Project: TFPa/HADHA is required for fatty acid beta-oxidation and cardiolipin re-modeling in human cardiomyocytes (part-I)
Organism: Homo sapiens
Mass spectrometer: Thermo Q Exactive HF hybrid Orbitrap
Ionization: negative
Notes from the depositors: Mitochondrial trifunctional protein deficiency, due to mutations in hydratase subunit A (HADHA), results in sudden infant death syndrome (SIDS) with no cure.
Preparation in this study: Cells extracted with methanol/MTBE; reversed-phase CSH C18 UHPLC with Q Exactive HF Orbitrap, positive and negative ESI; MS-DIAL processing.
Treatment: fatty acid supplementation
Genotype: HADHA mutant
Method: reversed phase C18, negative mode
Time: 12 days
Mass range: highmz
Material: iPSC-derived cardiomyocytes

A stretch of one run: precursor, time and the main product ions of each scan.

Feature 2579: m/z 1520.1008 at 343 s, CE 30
102.7019 = 14 / 106.0288 = 15 / 124.1699 = 18 / 203.2068 = 14 / 219.9611 = 14 / 279.2315 = 24 / 281.2508 = 25 / 304.2493 = 88 / 331.2667 = 100 / 472.1784 = 16 / 550.6053 = 14 / 652.8025 = 15 / 712.9351 = 23 / 1440.3805 = 16

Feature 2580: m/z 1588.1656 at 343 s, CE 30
89.6506 = 11 / 99.2260 = 10 / 102.2151 = 11 / 138.5554 = 10 / 304.2628 = 24 / 331.2649 = 100 / 447.4632 = 9 / 458.7280 = 10 / 710.7503 = 12 / 776.5541 = 21 / 1086.6201 = 11 / 1566.1886 = 13

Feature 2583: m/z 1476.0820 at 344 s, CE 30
220.8447 = 22 / 304.2605 = 100 / 305.2484 = 34 / 306.2553 = 19 / 331.2636 = 57 / 712.0643 = 24 / 712.1845 = 25 / 735.3400 = 19

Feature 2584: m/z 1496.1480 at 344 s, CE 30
140.0108 = 6 / 304.2532 = 21 / 331.2643 = 100 / 436.2822 = 8 / 576.8326 = 4 / 710.7705 = 6 / 750.5472 = 45 / 776.5703 = 6

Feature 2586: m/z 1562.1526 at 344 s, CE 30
78.9576 = 6 / 87.4390 = 5 / 89.4890 = 5 / 98.5506 = 6 / 103.6503 = 5 / 183.8824 = 6 / 253.1105 = 5 / 287.2758 = 5 / 304.2538 = 31 / 331.2646 = 100 / 436.2802 = 8 / 712.6987 = 7 / 750.5466 = 71 / 1097.3433 = 6

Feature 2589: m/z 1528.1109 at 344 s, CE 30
78.9574 = 3 / 140.0100 = 2 / 165.3121 = 3 / 196.0371 = 2 / 252.8341 = 2 / 287.2718 = 2 / 304.2603 = 9 / 331.2646 = 100 / 418.2761 = 3 / 436.2850 = 4 / 462.2964 = 3 / 712.6929 = 4 / 750.5423 = 20 / 776.5573 = 25

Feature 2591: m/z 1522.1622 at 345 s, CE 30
70.3160 = 5 / 87.0145 = 5 / 134.9277 = 5 / 135.6628 = 6 / 172.5408 = 5 / 185.2134 = 5 / 304.2218 = 10 / 304.2614 = 24 / 331.2641 = 100 / 710.7524 = 6 / 776.5565 = 52

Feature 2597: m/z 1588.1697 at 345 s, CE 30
70.2530 = 8 / 70.2580 = 8 / 111.8006 = 9 / 112.0633 = 8 / 158.9737 = 9 / 249.0143 = 9 / 257.7999 = 9 / 304.2378 = 45 / 331.2646 = 100 / 332.2674 = 29 / 765.4426 = 9 / 776.5558 = 18 / 777.5589 = 14 / 1038.1350 = 9

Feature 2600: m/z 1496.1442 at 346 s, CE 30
107.9821 = 13 / 181.0618 = 10 / 212.9192 = 12 / 304.2275 = 20 / 304.2647 = 29 / 305.2494 = 40 / 331.2649 = 100 / 500.7015 = 13 / 513.5253 = 12 / 710.7098 = 13 / 750.5414 = 62 / 762.0677 = 12 / 1005.0150 = 12 / 1354.3140 = 12

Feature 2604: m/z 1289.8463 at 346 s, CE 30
87.0075 = 78 / 276.7795 = 15 / 290.0888 = 92 / 304.2582 = 53 / 448.5183 = 14 / 497.4301 = 16 / 710.6051 = 22 / 1131.0834 = 16 / 1289.8558 = 100

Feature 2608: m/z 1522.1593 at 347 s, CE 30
72.1176 = 4 / 74.7491 = 5 / 178.2735 = 5 / 252.1853 = 4 / 287.2750 = 5 / 304.2236 = 8 / 304.2653 = 21 / 331.2647 = 100 / 444.2883 = 5 / 462.3038 = 7 / 693.0591 = 5 / 712.3630 = 4 / 776.5613 = 52 / 1078.2942 = 5

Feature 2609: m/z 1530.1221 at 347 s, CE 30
126.8359 = 8 / 304.2516 = 43 / 325.7155 = 9 / 331.2652 = 100 / 332.2677 = 15 / 335.4780 = 8 / 349.3069 = 8 / 400.8142 = 8 / 1208.1794 = 9
